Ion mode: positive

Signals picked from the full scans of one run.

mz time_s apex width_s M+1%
128.0 65 6.8e2 4 -
53.1 65 5.1e2 4 -
49.1 65 4.4e2 4 -
37.0 65 3.3e2 4 -
80.0 65 3.2e2 4 -
148.1 65 3.1e2 2 -
82.0 65 2.8e2 3 -
57.0 65 2.7e2 4 -
142.0 65 2.6e2 4 -
122.0 65 2.6e2 3 -
127.0 65 2.5e2 3 -
177.9 65 2.4e2 2 -
83.9 65 2.0e2 3 -
82.9 65 1.6e2 4 -
109.8 65 1.3e2 1 -
78.1 65 4.1e3 4 -
77.1 65 3.3e3 5 -
45.0 65 3.2e3 8 -
30.1 65 2.3e3 4 -
39.1 65 1.4e3 3 -
91.1 65 1.2e3 5 -
51.0 65 1.1e3 4 -
50.0 65 9.5e2 4 -
55.1 65 7.2e2 5 -
74.0 65 7.0e2 7 -
46.0 65 6.0e2 5 -
56.0 65 5.8e2 4 -
66.1 65 4.8e2 2 -
118.1 65 3.4e2 4 -
119.9 65 3.2e2 2 -
115.9 65 2.9e2 3 -
155.9 65 2.6e2 2 -
93.0 65 2.5e2 2 -
144.0 65 2.5e2 2 -
83.1 65 2.0e2 4 -
120.9 65 1.8e2 4 -
41.0 65 2.0e3 4 -
52.0 65 1.2e3 4 -
42.0 65 1.1e3 4 -
90.9 65 1.1e3 3 -
35.0 65 7.8e2 3 -
65.0 65 6.1e2 4 -
67.2 65 5.9e2 2 -
116.9 65 5.9e2 3 -
133.0 65 4.1e2 3 -
207.9 65 3.7e2 4 -
166.1 65 3.6e2 2 -
128.9 65 3.1e2 5 -
69.1 65 3.1e2 4 -
101.0 65 3.0e2 2 -
58.2 65 2.7e2 3 -
153.0 65 2.4e2 2 -
48.0 65 2.4e2 2 -
266.9 65 2.0e2 2 -
167.0 65 1.9e2 1 -
169.9 65 1.2e2 2 -
38.0 66 6.3e2 3 -
92.0 66 5.7e2 4 -
62.0 66 5.3e2 2 -
130.9 66 4.7e2 2 -
54.0 66 3.5e2 5 -
164.9 66 3.5e2 2 -
70.1 66 3.2e2 4 -
141.2 66 2.9e2 3 -
191.0 66 2.7e2 4 -
107.9 66 2.1e2 5 -
149.0 66 1.7e2 3 -
192.0 66 1.6e2 2 -
146.2 66 1.1e2 1 -
207.0 66 8.4e2 6 -
81.0 66 4.3e2 4 -
130.2 66 4.2e2 3 -
106.9 66 4.2e2 1 -
115.0 66 4.1e2 5 -
96.8 66 2.3e2 2 -
154.0 66 2.3e2 4 -
119.1 66 1.9e2 2 -
126.0 66 1.4e2 5 -
200.1 66 1.2e2 2 -
281.0 67 4.4e2 5 -
134.9 67 3.2e2 6 -
110.1 67 2.8e2 2 -
89.0 67 2.6e2 4 -
155.1 67 2.2e2 4 -
102.1 67 2.1e2 2 -
145.0 67 1.9e2 3 -
111.0 67 1.4e2 2 -
229.2 67 8.9e1 1 -
67.0 67 5.3e2 5 -
94.2 67 4.1e2 3 -
103.0 67 3.4e2 4 -
152.1 67 3.4e2 4 -
94.9 67 3.3e2 3 -
147.0 67 3.2e2 1 -
253.0 67 1.8e2 5 -
79.0 67 1.1e3 5 -
59.0 67 5.8e2 7 -
202.0 67 2.4e2 4 -
429.2 67 1.4e2 4 -
73.0 68 8.9e2 6 -
42.1 68 8.3e2 3 -
61.0 68 4.7e2 7 -
178.9 69 1.2e2 2 -
75.0 69 1.0e4 6 12
71.9 69 1.2e2 2 -
47.0 69 1.8e3 5 6
60.0 69 4.5e2 4 -
50.8 70 1.8e2 2 -
55.9 72 2.1e2 2 -
330.8 72 1.4e2 2 -
117.0 72 1.4e2 4 -
50.4 72 1.2e2 1 -
99.9 74 3.0e2 2 -
73.2 75 1.8e2 2 -
51.0 75 1.4e2 4 -
133.0 76 1.3e2 4 -
62.0 76 2.7e2 2 -
31.0 76 1.2e2 1 -
100.1 76 3.0e2 3 -
72.8 76 1.7e2 2 -
280.9 77 3.0e2 3 -
77.0 78 2.0e3 6 -
78.9 78 2.1e2 2 -
68.8 78 1.4e2 2 -
78.0 79 5.8e2 3 -
280.8 80 1.7e2 2 -
62.9 81 2.1e2 5 -
58.1 81 1.5e2 2 -
